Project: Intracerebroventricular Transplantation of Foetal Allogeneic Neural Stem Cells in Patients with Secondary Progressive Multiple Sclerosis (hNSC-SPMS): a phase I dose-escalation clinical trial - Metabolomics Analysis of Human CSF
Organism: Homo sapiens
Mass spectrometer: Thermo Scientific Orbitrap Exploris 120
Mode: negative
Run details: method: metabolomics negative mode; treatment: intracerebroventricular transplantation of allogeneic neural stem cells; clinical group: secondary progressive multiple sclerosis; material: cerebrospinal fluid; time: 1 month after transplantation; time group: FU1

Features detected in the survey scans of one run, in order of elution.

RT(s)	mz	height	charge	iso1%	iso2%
121	271.1915	7.3e4	-	-	-
121	358.1220	7.0e4	-	-	-
121	830.5919	9.7e5	-	-	-
121	257.1759	7.6e5	1	13	-
121	854.5917	4.3e5	-	-	-
121	409.2361	3.7e5	-	-	-
121	708.3485	3.6e5	3	82	-
121	415.2337	2.1e5	-	-	-
121	655.1593	1.4e5	1	52	-
121	269.1758	1.4e5	-	-	-
121	284.2676	1.2e5	-	-	-
121	856.6020	1.2e5	-	-	-
121	155.0018	1.1e5	-	-	-
121	716.1264	1.0e5	-	-	-
121	808.5126	7.2e4	-	-	-
121	180.9567	2.0e5	-	-	-
121	152.0353	1.5e5	-	-	-
121	358.9932	1.3e5	-	-	-
121	211.1339	1.3e5	-	-	-
122	300.0256	5.8e5	1	12	-
122	126.9647	5.5e5	-	-	-
122	335.1173	4.3e5	-	-	-
122	237.0440	3.7e5	-	-	-
122	221.8005	2.3e5	-	-	-
122	285.2072	9.1e4	-	-	-
122	812.5811	8.0e4	-	-	-
122	852.5717	6.8e4	-	-	-
122	302.0595	7.2e5	-	-	-
122	307.1946	4.2e5	-	-	-
122	445.2960	3.4e5	-	-	-
122	269.0339	3.2e5	-	-	-
122	167.0201	3.2e5	-	-	-
122	226.0248	2.7e5	-	-	-
122	277.1297	2.2e5	-	-	-
122	335.1353	1.4e5	-	-	-
122	225.7958	1.3e5	-	-	-
122	381.1226	1.2e5	-	-	-
122	763.5878	1.2e5	-	-	-
122	524.2993	9.1e4	-	-	-
122	279.2329	6.6e4	-	-	-
122	825.5482	6.3e4	-	-	-
122	337.2055	6.7e5	-	-	-
122	826.5606	3.7e5	-	-	-
122	285.1707	2.7e5	1	18	-
122	136.8632	1.8e5	-	-	-
122	435.2516	1.7e5	-	-	-
122	391.0556	1.5e5	-	-	-
122	836.5442	1.1e5	1	48	-
122	291.1601	1.0e5	-	-	-
122	870.6170	1.0e5	-	-	-
122	777.5477	9.5e4	-	-	-
122	182.9549	7.8e4	-	-	-
122	374.0440	7.7e5	-	-	-
122	270.2075	6.3e5	-	-	-
122	375.0418	5.3e5	1	17	-
122	427.0325	3.2e5	1	29	45
122	223.7983	2.0e5	-	-	-
122	846.6166	1.9e5	-	-	-
122	175.0764	1.5e5	-	-	-
122	125.8992	9.8e4	-	-	-
122	455.2673	8.2e4	-	-	-
123	473.2826	8.0e5	-	-	-
123	829.5800	1.7e5	-	-	-
123	806.5846	1.2e5	-	-	-
123	430.1818	1.2e5	-	-	-
123	91.0219	9.2e4	-	-	-
123	163.0765	9.1e5	-	-	-
123	381.2316	5.5e5	-	-	-
123	357.1227	5.1e5	-	-	-
123	810.5291	4.8e5	-	-	-
123	417.2107	3.8e5	-	-	-
123	134.8647	3.7e5	-	-	-
123	270.0785	2.6e5	-	-	-
123	715.1261	1.6e5	-	-	-
123	832.6018	1.6e5	-	-	-
123	191.0714	1.4e5	-	-	-
123	353.2153	1.1e5	-	-	-
123	68.9958	1.0e5	-	-	-
123	241.0025	8.6e4	-	-	-
123	265.0935	7.7e4	-	-	-
123	122.9513	6.5e4	-	-	-
123	277.1445	4.2e5	-	-	-
123	316.0745	3.3e5	-	-	-
123	256.0542	2.4e5	-	-	-
123	839.5637	2.4e5	-	-	-
123	283.0494	1.5e5	-	-	-
123	257.0515	1.4e5	-	-	-
123	794.5481	9.0e4	-	-	-
123	454.0515	8.2e4	-	-	-
123	276.1176	6.9e4	-	-	-
123	132.9002	6.5e4	-	-	-
124	357.0138	4.3e5	-	-	-
124	366.1676	2.2e5	-	-	-
124	227.0220	1.5e5	-	-	-
124	465.3073	8.7e4	-	-	-
124	917.4791	7.6e4	-	-	-
124	137.8919	7.5e4	-	-	-
124	149.9447	7.1e4	-	-	-
124	287.2228	6.6e4	-	-	-
124	845.6106	4.9e5	-	-	-
124	840.5762	4.6e5	-	-	-
124	842.5919	3.1e5	-	-	-
124	177.0557	2.6e5	-	-	-
124	740.5234	2.5e5	-	-	-
124	367.1609	2.0e5	-	-	-
124	790.5609	1.8e5	1	47	-
124	742.5385	1.2e5	-	-	-
124	826.5970	8.0e4	-	-	-
124	389.2366	7.8e4	-	-	-
124	74.9901	7.6e4	-	-	-
124	353.0313	8.8e5	-	-	-
124	401.3020	6.6e5	1	20	-
124	215.1653	6.5e5	-	-	-
124	283.2643	6.1e5	-	-	-
124	831.5952	5.2e5	-	-	-
124	387.2864	5.2e5	-	-	-
124	868.6073	4.8e5	1	58	-
124	352.0333	2.6e5	1	29	-
124	469.2832	2.0e5	-	-	-
124	291.0159	1.9e5	-	-	-
124	748.5291	1.6e5	-	-	-
124	865.5793	1.6e5	-	-	-
124	482.2544	1.2e5	-	-	-
124	305.0314	1.2e5	-	-	-
124	893.6105	1.1e5	-	-	-
124	717.1244	9.3e4	-	-	-
124	319.0515	9.0e4	-	-	-
124	371.0659	8.8e4	-	-	-
124	509.3618	7.8e4	-	-	-
124	429.0507	7.3e4	-	-	-
124	745.1380	6.8e4	-	-	-
124	860.6020	6.8e4	-	-	-
124	191.1078	6.5e4	-	-	-
124	489.2778	4.7e5	1	26	-
124	329.2334	2.0e5	-	-	-
124	827.5640	2.0e5	-	-	-
124	177.0921	1.8e5	-	-	-
124	851.5639	1.5e5	-	-	-
124	733.5502	1.4e5	1	44	-
124	813.5482	1.3e5	1	74	-
124	874.4906	9.4e4	-	-	-
124	622.3359	7.8e4	-	-	-
124	762.5288	7.4e4	-	-	-
124	347.2075	6.4e4	-	-	-
125	275.1140	7.4e5	-	-	-
125	229.1809	6.6e5	-	-	-
125	305.0671	5.5e5	-	-	-
125	237.0440	5.1e5	-	-	-
125	189.0921	3.9e5	-	-	-
125	789.5484	2.5e5	-	-	-
125	454.2742	2.1e5	-	-	-
125	341.0436	1.5e5	-	-	-
125	135.8948	1.3e5	-	-	-
125	800.5446	8.8e4	-	-	-
125	325.1657	8.5e4	-	-	-
125	89.9410	7.0e4	-	-	-
125	407.2832	6.9e4	-	-	-
125	247.8429	6.9e4	-	-	-
125	844.5666	6.5e4	-	-	-
125	237.1496	1.3e6	1	13	-
125	362.0621	4.9e5	-	-	-
125	343.0525	4.4e5	-	-	-
125	363.0600	3.8e5	-	-	-
125	804.1974	2.0e5	-	-	-
125	215.0514	2.0e5	-	-	-
125	392.3094	1.8e5	-	-	-
125	253.2173	1.5e5	-	-	-
125	473.4030	1.3e5	-	-	-
125	381.1953	1.3e5	-	-	-
125	669.1206	1.3e5	-	-	-
125	125.9004	1.2e5	-	-	-
125	241.1809	1.1e5	-	-	-
125	741.5271	1.1e5	-	-	-
125	793.5351	1.1e5	-	-	-
125	431.1767	9.2e4	-	-	-
125	282.9950	8.6e4	-	-	-
125	301.0057	5.5e5	-	-	-
125	850.5603	2.9e5	-	-	-
125	841.5796	2.2e5	-	-	-
125	893.1560	1.7e5	1	79	65
125	412.1720	1.5e5	-	-	-
125	421.0300	1.5e5	-	-	-
125	750.5454	1.5e5	-	-	-
125	716.5239	1.5e5	-	-	-
125	283.1915	1.5e5	-	-	-
125	302.0051	1.4e5	-	-	-
125	147.9465	1.3e5	-	-	-
125	219.1027	1.3e5	-	-	-
125	866.5898	1.2e5	-	-	-
125	421.2628	1.1e5	-	-	-
125	777.5477	7.6e4	-	-	-
125	749.5318	7.2e4	-	-	-
125	729.1412	6.5e4	-	-	-
125	213.1496	7.9e5	1	12	-
125	141.0169	7.1e5	-	-	-
125	864.5760	2.8e5	-	-	-
125	375.0788	2.2e5	-	-	-
125	281.2486	1.7e5	-	-	-
125	305.1758	1.4e5	-	-	-
125	521.1372	1.3e5	-	-	-
